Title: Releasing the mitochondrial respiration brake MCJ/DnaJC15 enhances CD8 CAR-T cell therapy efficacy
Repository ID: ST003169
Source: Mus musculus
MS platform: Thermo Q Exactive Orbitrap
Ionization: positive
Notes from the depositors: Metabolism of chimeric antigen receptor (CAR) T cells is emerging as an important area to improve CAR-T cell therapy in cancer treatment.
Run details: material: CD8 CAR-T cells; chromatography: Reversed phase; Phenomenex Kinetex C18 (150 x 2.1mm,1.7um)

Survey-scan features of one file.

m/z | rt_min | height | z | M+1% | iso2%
848.652 | 3.97 | 1.1e5 | - | - | -
797.273 | 3.97 | 8.0e4 | - | - | -
789.674 | 3.97 | 7.4e4 | - | - | -
74.033 | 3.97 | 6.6e4 | - | - | -
168.016 | 3.97 | 4.8e4 | - | - | -
846.508 | 3.97 | 5.1e5 | - | - | -
846.366 | 3.97 | 4.1e5 | - | - | -
911.625 | 3.97 | 2.6e5 | - | - | -
847.794 | 3.97 | 9.6e4 | - | - | -
698.243 | 3.97 | 8.4e4 | - | - | -
846.866 | 3.97 | 8.1e4 | - | - | -
915.390 | 3.97 | 6.8e4 | - | - | -
911.240 | 3.97 | 3.6e5 | - | - | -
549.972 | 3.97 | 2.1e5 | - | - | -
789.808 | 3.97 | 1.9e5 | - | - | -
740.571 | 3.97 | 1.2e5 | - | - | -
328.024 | 3.97 | 6.7e4 | - | - | -
857.270 | 3.97 | 6.2e4 | - | - | -
697.009 | 3.97 | 5.5e4 | - | - | -
158.096 | 3.97 | 5.0e4 | - | - | -
911.778 | 3.98 | 1.9e5 | 1 | 85 | 49
740.884 | 3.98 | 1.6e5 | - | - | -
912.701 | 3.98 | 1.4e5 | - | - | -
161.050 | 3.98 | 8.1e4 | - | - | -
116.962 | 3.98 | 5.6e4 | - | - | -
847.508 | 3.98 | 1.9e5 | - | - | -
710.365 | 3.98 | 1.7e5 | - | - | -
697.303 | 3.98 | 1.2e5 | - | - | -
790.410 | 3.98 | 1.0e5 | - | - | -
234.957 | 3.98 | 5.5e4 | - | - | -
913.931 | 3.99 | 9.3e4 | - | - | -
848.580 | 3.99 | 7.9e4 | - | - | -
740.945 | 3.99 | 7.6e4 | - | - | -
363.284 | 3.99 | 6.0e4 | - | - | -
790.276 | 3.99 | 2.7e5 | 1 | 39 | -
621.570 | 3.99 | 1.4e5 | - | - | -
710.508 | 3.99 | 8.1e4 | - | - | -
184.485 | 3.99 | 5.8e4 | - | - | -
710.078 | 4.00 | 3.1e5 | - | - | -
621.319 | 4.00 | 1.8e5 | - | - | -
130.008 | 4.00 | 5.5e5 | - | - | -
797.416 | 4.00 | 1.3e5 | - | - | -
790.941 | 4.00 | 1.2e5 | - | - | -
791.142 | 4.00 | 1.2e5 | - | - | -
846.152 | 4.00 | 8.1e4 | - | - | -
648.678 | 4.00 | 5.4e4 | - | - | -
709.935 | 4.01 | 3.2e5 | - | - | -
709.648 | 4.01 | 1.4e5 | - | - | -
779.610 | 4.01 | 8.9e4 | - | - | -
791.009 | 4.01 | 1.2e5 | - | - | -
791.208 | 4.01 | 1.0e5 | - | - | -
779.519 | 4.01 | 8.5e4 | - | - | -
138.480 | 4.01 | 6.2e4 | - | - | -
185.023 | 4.01 | 4.7e4 | - | - | -
621.695 | 4.02 | 6.5e4 | - | - | -
328.974 | 4.02 | 6.6e4 | - | - | -
181.996 | 4.02 | 6.2e4 | - | - | -
120.526 | 4.02 | 4.9e4 | - | - | -
710.222 | 4.03 | 3.1e5 | - | - | -
343.605 | 4.03 | 1.5e5 | - | - | -
846.796 | 4.03 | 1.1e5 | - | - | -
83.039 | 4.03 | 5.9e4 | - | - | -
101.012 | 4.03 | 4.8e4 | - | - | -
828.257 | 4.03 | 2.0e5 | - | - | -
828.424 | 4.03 | 1.4e5 | - | - | -
857.471 | 4.03 | 5.9e4 | - | - | -
154.486 | 4.03 | 5.0e4 | - | - | -
709.792 | 4.04 | 2.6e5 | - | - | -
621.444 | 4.04 | 1.6e5 | - | - | -
264.943 | 4.04 | 8.1e4 | - | - | -
224.992 | 4.04 | 5.3e4 | - | - | -
168.016 | 4.04 | 4.3e4 | - | - | -
99.014 | 4.04 | 6.2e5 | - | - | -
706.226 | 4.04 | 7.4e4 | - | - | -
160.984 | 4.04 | 4.3e4 | - | - | -
827.756 | 4.05 | 8.0e4 | 1 | 78 | -
154.994 | 4.05 | 7.9e4 | - | - | -
621.820 | 4.05 | 6.8e4 | - | - | -
74.060 | 4.05 | 5.1e4 | - | - | -
125.530 | 4.06 | 4.9e4 | - | - | -
779.701 | 4.06 | 4.5e4 | - | - | -
176.972 | 4.07 | 7.4e5 | - | - | -
133.975 | 4.07 | 4.7e4 | - | - | -
98.015 | 4.07 | 4.6e4 | - | - | -
828.090 | 4.08 | 1.7e5 | 2 | 62 | -
827.923 | 4.08 | 1.2e5 | - | - | -
355.612 | 4.08 | 9.3e4 | - | - | -
90.028 | 4.08 | 6.3e4 | - | - | -
105.520 | 4.09 | 4.4e4 | - | - | -
345.461 | 4.10 | 8.9e4 | - | - | -
331.885 | 4.10 | 5.2e4 | - | - | -
343.450 | 4.10 | 6.0e4 | - | - | -
181.996 | 4.10 | 5.8e4 | - | - | -
228.986 | 4.10 | 4.4e4 | - | - | -
158.964 | 4.10 | 1.7e5 | - | - | -
357.448 | 4.10 | 1.7e5 | - | - | -
294.863 | 4.10 | 1.1e5 | - | - | -
261.491 | 4.10 | 6.1e4 | - | - | -
369.460 | 4.10 | 4.9e4 | - | - | -
420.042 | 4.11 | 6.6e4 | - | - | -
68.993 | 4.11 | 4.6e5 | - | - | -
336.456 | 4.11 | 8.2e4 | - | - | -
98.016 | 4.11 | 4.6e4 | - | - | -
342.972 | 4.11 | 4.5e4 | - | - | -
115.964 | 4.12 | 4.8e5 | - | - | -
258.887 | 4.12 | 1.8e5 | - | - | -
94.546 | 4.12 | 1.5e5 | - | - | -
168.484 | 4.12 | 5.3e4 | - | - | -
156.966 | 4.12 | 6.3e5 | - | - | -
158.957 | 4.12 | 6.3e4 | - | - | -
158.096 | 4.12 | 6.0e4 | - | - | -
160.960 | 4.12 | 4.8e4 | - | - | -
321.987 | 4.13 | 3.4e5 | - | - | -
288.919 | 4.13 | 7.2e4 | - | - | -
331.598 | 4.13 | 5.5e4 | - | - | -
158.957 | 4.13 | 1.0e5 | - | - | -
238.928 | 4.13 | 5.1e4 | - | - | -
125.038 | 4.13 | 4.3e4 | - | - | -
169.977 | 4.14 | 3.3e5 | - | - | -
214.004 | 4.14 | 5.5e4 | - | - | -
192.922 | 4.14 | 5.4e4 | - | - | -
90.028 | 4.14 | 5.4e4 | - | - | -
301.474 | 4.14 | 4.4e5 | - | - | -
115.964 | 4.14 | 4.0e5 | - | - | -
158.966 | 4.14 | 8.8e4 | - | - | -
369.288 | 4.14 | 6.5e4 | - | - | -
293.855 | 4.14 | 5.4e4 | - | - | -
213.435 | 4.14 | 5.1e4 | - | - | -
371.446 | 4.15 | 1.4e5 | - | - | -
170.469 | 4.15 | 1.0e5 | - | - | -
175.977 | 4.15 | 9.3e4 | - | - | -
158.957 | 4.15 | 9.1e4 | - | - | -
322.459 | 4.15 | 5.4e4 | - | - | -
578.925 | 4.15 | 5.3e4 | - | - | -
350.933 | 4.15 | 2.1e5 | - | - | -
128.971 | 4.15 | 1.1e5 | - | - | -
187.957 | 4.15 | 9.8e4 | - | - | -
277.965 | 4.15 | 7.2e4 | - | - | -
103.032 | 4.15 | 4.4e4 | - | - | -
156.966 | 4.15 | 7.9e5 | 1 | 4 | -
137.988 | 4.15 | 6.0e5 | - | - | -
99.014 | 4.15 | 5.9e5 | - | - | -
184.986 | 4.15 | 4.9e5 | - | - | -
68.993 | 4.15 | 4.3e5 | - | - | -
159.962 | 4.15 | 3.2e5 | - | - | -
169.998 | 4.15 | 1.7e5 | - | - | -
201.008 | 4.15 | 1.1e5 | - | - | -
200.988 | 4.15 | 9.5e4 | - | - | -
306.892 | 4.15 | 5.4e4 | - | - | -
363.284 | 4.15 | 5.1e4 | - | - | -
606.920 | 4.16 | 2.1e5 | - | - | -
112.520 | 4.16 | 1.7e5 | - | - | -
187.960 | 4.16 | 1.6e5 | - | - | -
190.004 | 4.16 | 7.9e4 | - | - | -
246.936 | 4.16 | 6.3e4 | - | - | -
370.835 | 4.16 | 4.4e4 | - | - | -
359.938 | 4.16 | 9.9e4 | - | - | -
145.930 | 4.16 | 7.4e4 | - | - | -
217.003 | 4.17 | 1.4e5 | - | - | -
146.961 | 4.17 | 4.5e4 | - | - | -
197.993 | 4.17 | 2.3e5 | - | - | -
117.935 | 4.17 | 1.3e5 | - | - | -
99.513 | 4.18 | 1.0e6 | - | - | -
156.966 | 4.18 | 8.7e5 | - | - | -
227.983 | 4.18 | 5.0e5 | 1 | 8 | -
149.956 | 4.18 | 2.4e5 | - | - | -
184.961 | 4.18 | 2.3e5 | - | - | -
217.998 | 4.18 | 2.1e5 | - | - | -
172.993 | 4.18 | 8.4e4 | - | - | -
301.976 | 4.18 | 7.5e4 | - | - | -
322.489 | 4.18 | 6.1e4 | - | - | -
68.993 | 4.18 | 4.6e5 | - | - | -
115.964 | 4.18 | 3.6e5 | - | - | -
96.961 | 4.18 | 1.6e5 | - | - | -
94.546 | 4.18 | 1.4e5 | - | - | -
181.988 | 4.18 | 8.1e4 | - | - | -
203.971 | 4.18 | 5.1e4 | - | - | -
102.036 | 4.18 | 4.4e4 | - | - | -
148.977 | 4.19 | 7.4e5 | - | - | -
162.998 | 4.19 | 1.9e5 | - | - | -
275.889 | 4.19 | 1.2e5 | - | - | -
119.029 | 4.19 | 5.1e4 | - | - | -
184.986 | 4.19 | 3.8e5 | - | - | -
128.951 | 4.19 | 3.2e5 | - | - | -
303.884 | 4.19 | 2.2e5 | - | - | -
204.967 | 4.19 | 3.0e5 | - | - | -
147.971 | 4.19 | 2.3e5 | - | - | -
94.547 | 4.20 | 1.0e5 | - | - | -
331.598 | 4.20 | 6.1e4 | - | - | -
280.264 | 4.20 | 4.5e4 | - | - | -
115.964 | 4.20 | 3.7e5 | - | - | -
156.991 | 4.20 | 3.1e5 | - | - | -
336.935 | 4.20 | 1.2e5 | - | - | -
111.985 | 4.20 | 8.7e4 | - | - | -
186.993 | 4.20 | 8.5e4 | - | - | -
117.530 | 4.20 | 6.4e4 | - | - | -
83.039 | 4.20 | 5.1e4 | - | - | -
99.014 | 4.21 | 6.4e5 | - | - | -
184.986 | 4.21 | 3.7e5 | - | - | -
249.970 | 4.21 | 6.7e4 | - | - | -
68.993 | 4.21 | 4.8e5 | - | - | -
158.957 | 4.22 | 9.2e4 | - | - | -
99.011 | 4.22 | 8.4e4 | - | - | -
260.924 | 4.22 | 7.6e4 | - | - | -
349.609 | 4.22 | 1.0e5 | - | - | -
156.976 | 4.22 | 5.4e4 | - | - | -
225.987 | 4.22 | 4.9e4 | - | - | -
158.965 | 4.23 | 1.8e5 | - | - | -
174.977 | 4.23 | 1.1e5 | - | - | -
299.913 | 4.24 | 1.2e5 | - | - | -
119.029 | 4.24 | 7.5e4 | - | - | -
190.993 | 4.24 | 1.2e5 | - | - | -
158.966 | 4.24 | 1.1e5 | - | - | -
159.958 | 4.24 | 5.5e4 | - | - | -
94.045 | 4.25 | 1.2e6 | - | - | -
156.991 | 4.25 | 3.0e5 | - | - | -
99.014 | 4.25 | 7.7e5 | - | - | -
115.964 | 4.25 | 3.2e5 | - | - | -
99.512 | 4.26 | 1.2e6 | - | - | -
158.964 | 4.26 | 1.9e5 | - | - | -
156.966 | 4.26 | 6.8e5 | - | - | -
132.004 | 4.26 | 4.8e5 | - | - | -
131.974 | 4.26 | 4.6e5 | - | - | -
280.961 | 4.26 | 6.1e4 | - | - | -
283.911 | 4.26 | 4.7e4 | - | - | -
82.537 | 4.27 | 9.2e5 | - | - | -
90.507 | 4.28 | 7.4e5 | - | - | -
357.952 | 4.28 | 6.4e4 | - | - | -
181.988 | 4.28 | 6.6e4 | - | - | -
125.986 | 4.29 | 7.3e5 | - | - | -
130.008 | 4.29 | 5.4e5 | - | - | -
131.974 | 4.29 | 5.0e5 | - | - | -
189.008 | 4.29 | 6.3e4 | - | - | -
177.975 | 4.29 | 5.6e4 | - | - | -
184.986 | 4.30 | 4.0e5 | - | - | -
158.957 | 4.30 | 7.9e4 | - | - | -
68.993 | 4.30 | 5.4e5 | - | - | -
130.008 | 4.30 | 5.2e5 | - | - | -
208.944 | 4.30 | 7.6e4 | - | - | -
83.039 | 4.31 | 5.2e4 | - | - | -
98.016 | 4.31 | 5.2e4 | - | - | -
302.896 | 4.32 | 4.4e4 | - | - | -
90.507 | 4.32 | 8.1e5 | - | - | -
119.029 | 4.32 | 8.7e4 | - | - | -
348.947 | 4.33 | 7.4e4 | - | - | -
73.532 | 4.33 | 5.6e5 | - | - | -
160.965 | 4.33 | 5.5e4 | - | - | -
82.537 | 4.33 | 9.9e5 | - | - | -
131.974 | 4.33 | 5.1e5 | - | - | -
184.986 | 4.33 | 3.5e5 | - | - | -
115.964 | 4.33 | 3.1e5 | - | - | -
276.897 | 4.33 | 2.3e5 | - | - | -
94.547 | 4.33 | 8.2e4 | - | - | -
77.999 | 4.34 | 4.8e5 | - | - | -
90.507 | 4.34 | 5.6e5 | - | - | -
304.892 | 4.35 | 2.5e5 | - | - | -
68.993 | 4.36 | 6.0e5 | - | - | -
156.966 | 4.36 | 5.8e5 | - | - | -
158.966 | 4.36 | 7.7e4 | - | - | -
112.018 | 4.37 | 8.2e5 | - | - | -
148.977 | 4.37 | 6.1e5 | - | - | -
98.016 | 4.37 | 6.4e4 | - | - | -
94.547 | 4.37 | 6.8e4 | - | - | -
77.999 | 4.38 | 4.3e5 | - | - | -
119.029 | 4.38 | 8.2e4 | - | - | -
173.030 | 4.38 | 7.3e5 | - | - | -
105.520 | 4.38 | 8.0e4 | - | - | -
201.991 | 4.38 | 6.0e4 | - | - | -
160.965 | 4.38 | 4.8e4 | - | - | -
351.277 | 4.39 | 4.9e4 | - | - | -
130.967 | 4.40 | 1.1e6 | - | - | -
130.008 | 4.40 | 5.5e5 | - | - | -
97.969 | 4.41 | 6.0e4 | - | - | -
99.014 | 4.41 | 9.2e5 | - | - | -
97.515 | 4.41 | 8.2e5 | - | - | -
158.964 | 4.41 | 1.6e5 | - | - | -
248.931 | 4.41 | 5.9e4 | - | - | -
99.513 | 4.42 | 1.1e6 | - | - | -
68.993 | 4.42 | 5.8e5 | - | - | -
371.949 | 4.42 | 5.5e4 | - | - | -
90.507 | 4.42 | 5.9e5 | - | - | -
156.966 | 4.42 | 5.1e5 | - | - | -
115.964 | 4.42 | 2.4e5 | - | - | -
131.974 | 4.43 | 5.1e5 | - | - | -
91.028 | 4.43 | 2.3e5 | - | - | -
99.014 | 4.43 | 9.0e5 | - | - | -
115.964 | 4.43 | 2.3e5 | - | - | -
158.964 | 4.43 | 1.5e5 | - | - | -
130.008 | 4.44 | 5.3e5 | - | - | -
88.509 | 4.45 | 9.2e5 | - | - | -
112.520 | 4.45 | 7.2e4 | - | - | -
77.999 | 4.45 | 5.5e5 | - | - | -
176.972 | 4.46 | 8.0e5 | - | - | -
70.013 | 4.46 | 4.8e5 | - | - | -
119.029 | 4.47 | 6.0e4 | - | - | -
158.957 | 4.47 | 5.5e4 | - | - | -
131.974 | 4.47 | 4.7e5 | - | - | -
156.966 | 4.47 | 4.2e5 | - | - | -
351.436 | 4.47 | 5.9e4 | - | - | -
97.515 | 4.48 | 7.5e5 | - | - | -
112.018 | 4.48 | 7.2e5 | - | - | -
90.507 | 4.48 | 6.4e5 | - | - | -
172.956 | 4.48 | 4.2e5 | - | - | -
109.023 | 4.49 | 5.3e5 | - | - | -
77.999 | 4.49 | 4.9e5 | - | - | -
99.014 | 4.50 | 8.5e5 | - | - | -
158.966 | 4.51 | 5.6e4 | - | - | -
109.023 | 4.51 | 4.2e5 | - | - | -
131.974 | 4.52 | 4.7e5 | - | - | -
158.958 | 4.52 | 4.7e4 | - | - | -
70.013 | 4.52 | 6.3e5 | - | - | -
181.996 | 4.52 | 4.5e4 | - | - | -
130.008 | 4.53 | 6.4e5 | - | - | -
77.999 | 4.53 | 5.1e5 | - | - | -
176.972 | 4.54 | 6.9e5 | 1 | 4 | -
159.969 | 4.54 | 6.2e5 | 1 | 4 | -
329.930 | 4.54 | 4.8e4 | - | - | -
97.515 | 4.55 | 7.8e5 | - | - | -
172.996 | 4.55 | 5.9e4 | - | - | -
158.966 | 4.55 | 4.6e4 | - | - | -
101.012 | 4.56 | 4.4e4 | - | - | -
99.513 | 4.56 | 1.2e6 | - | - | -
150.014 | 4.56 | 8.2e5 | - | - | -
176.972 | 4.56 | 6.4e5 | - | - | -
119.029 | 4.56 | 5.0e4 | - | - | -
82.537 | 4.57 | 1.0e6 | - | - | -
90.507 | 4.58 | 5.9e5 | - | - | -
119.030 | 4.58 | 5.1e4 | - | - | -
159.969 | 4.59 | 7.1e5 | - | - | -
98.015 | 4.59 | 4.4e4 | - | - | -
77.999 | 4.60 | 5.9e5 | - | - | -
176.013 | 4.60 | 3.5e5 | - | - | -
99.014 | 4.60 | 7.7e5 | - | - | -
132.004 | 4.60 | 7.9e5 | - | - | -
184.986 | 4.60 | 3.1e5 | - | - | -
120.024 | 4.60 | 2.5e5 | - | - | -
150.014 | 4.62 | 8.2e5 | - | - | -
173.030 | 4.62 | 7.2e5 | - | - | -
68.993 | 4.62 | 4.5e5 | - | - | -
176.972 | 4.64 | 5.4e5 | - | - | -
171.993 | 4.64 | 8.0e5 | - | - | -
184.985 | 4.64 | 2.9e5 | - | - | -
130.008 | 4.65 | 6.2e5 | - | - | -
184.985 | 4.65 | 3.0e5 | - | - | -
68.993 | 4.66 | 3.9e5 | - | - | -
119.029 | 4.66 | 4.8e4 | - | - | -
99.014 | 4.67 | 7.0e5 | - | - | -
112.018 | 4.67 | 5.1e5 | - | - | -
97.515 | 4.67 | 6.2e5 | - | - | -
159.969 | 4.68 | 6.9e5 | 1 | 3 | -
70.013 | 4.68 | 8.4e5 | - | - | -
130.008 | 4.69 | 6.3e5 | - | - | -
74.033 | 4.69 | 6.2e4 | - | - | -
70.514 | 4.69 | 4.4e4 | - | - | -
99.014 | 4.70 | 6.7e5 | - | - | -
112.520 | 4.70 | 4.7e4 | - | - | -
150.014 | 4.70 | 8.3e5 | - | - | -
176.972 | 4.70 | 4.9e5 | - | - | -
99.014 | 4.71 | 6.8e5 | - | - | -
158.964 | 4.72 | 9.9e4 | - | - | -
171.993 | 4.72 | 6.4e5 | - | - | -
159.969 | 4.73 | 6.8e5 | - | - | -
184.986 | 4.73 | 3.2e5 | - | - | -
115.964 | 4.74 | 1.6e5 | - | - | -
150.014 | 4.75 | 9.2e5 | - | - | -
171.993 | 4.75 | 6.1e5 | 1 | 5 | -
119.029 | 4.75 | 6.5e4 | - | - | -
82.537 | 4.76 | 9.5e5 | - | - | -
70.013 | 4.78 | 8.8e5 | - | - | -
120.024 | 4.78 | 2.6e5 | - | - | -
150.014 | 4.79 | 8.5e5 | - | - | -
159.969 | 4.80 | 7.4e5 | - | - | -
130.008 | 4.80 | 6.6e5 | - | - | -
99.014 | 4.80 | 5.9e5 | - | - | -
90.507 | 4.80 | 5.6e5 | - | - | -
132.004 | 4.85 | 8.7e5 | - | - | -
112.520 | 4.85 | 4.6e4 | - | - | -
99.014 | 4.85 | 5.8e5 | - | - | -
184.986 | 4.85 | 3.1e5 | - | - | -
143.959 | 4.87 | 8.6e4 | - | - | -
150.014 | 4.88 | 9.2e5 | - | - | -
119.029 | 4.88 | 4.8e4 | - | - | -
99.513 | 4.90 | 1.1e6 | - | - | -
112.520 | 4.90 | 4.5e4 | - | - | -
186.956 | 4.96 | 1.2e6 | - | - | -
